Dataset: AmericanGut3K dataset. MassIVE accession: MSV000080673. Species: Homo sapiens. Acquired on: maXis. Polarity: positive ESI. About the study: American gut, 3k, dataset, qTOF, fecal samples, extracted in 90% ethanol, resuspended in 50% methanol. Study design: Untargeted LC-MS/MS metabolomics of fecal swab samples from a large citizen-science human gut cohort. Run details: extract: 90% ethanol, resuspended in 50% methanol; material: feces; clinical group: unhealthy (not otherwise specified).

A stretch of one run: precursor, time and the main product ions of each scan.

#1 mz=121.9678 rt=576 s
m/e          rel. int.
121.0735     42
121.9400     36
121.9643     93
122.0695     100
122.0949     93

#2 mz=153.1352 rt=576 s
m/e          rel. int.
82.0672      9
109.0751     5
110.0728     6
111.0633     4
112.0908     9
124.0857     5
125.0833     8
153.1387     100

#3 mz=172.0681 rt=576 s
m/e          rel. int.
87.0185      6
130.0609     100
130.1087     5
131.0589     4
137.1287     3
172.0719     36

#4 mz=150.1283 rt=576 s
m/e          rel. int.
81.0646      26
89.0613      20
102.0530     19
105.0681     26
109.0815     60
110.0592     34
110.0844     22
123.0931     41
132.0558     27
133.0917     33
148.0894     20
150.1261     100

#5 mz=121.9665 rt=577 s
m/e          rel. int.
83.0572      27
95.0653      28
105.0781     38
106.9525     17
110.9228     18
121.9653     100

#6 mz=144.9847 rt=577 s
m/e          rel. int.
85.0404      4
104.0458     10
121.9659     100
122.1418     2
122.9595     2
124.9716     2
131.9613     24
134.0868     2
144.9829     22

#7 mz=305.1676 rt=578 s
m/e          rel. int.
91.0574      23
163.0687     53
168.0361     52
190.0191     38
212.2319     82
213.2456     25
243.0755     37
261.1401     30
265.1073     29
303.1381     100

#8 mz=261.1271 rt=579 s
m/e          rel. int.
90.9780      2
132.9675     3
133.0735     3
177.1058     4
193.1485     3
203.0917     4
203.1127     3
218.1260     3
259.1169     3
261.1308     100

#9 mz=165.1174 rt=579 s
m/e          rel. int.
83.0614      8
84.0453      6
93.0706      1
107.0617     1
109.0308     3
109.0789     2
110.0848     2
119.8434     1
122.0714     1
123.0536     2
123.0924     2
124.0861     100
125.0738     8
136.0777     2
138.1021     2
147.0874     2
148.0838     3
149.0934     2
151.0108     2
165.1138     68

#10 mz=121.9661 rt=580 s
m/e          rel. int.
121.0716     10
121.9646     100
122.0712     83
122.0953     33

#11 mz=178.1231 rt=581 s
m/e          rel. int.
91.0533      6
97.0758      6
108.0706     5
119.0491     14
137.0911     5
148.0760     4
150.0994     5
151.0864     5
160.0838     5
178.1238     100

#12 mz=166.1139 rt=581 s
m/e          rel. int.
82.0650      3
83.0624      4
84.0448      4
84.0664      3
85.0402      4
107.0593     3
107.0847     2
108.0572     2
124.0869     100
125.0753     7
125.0896     14
125.1125     3
126.0743     4
139.1100     2
148.0560     2
148.0851     9
150.0748     2
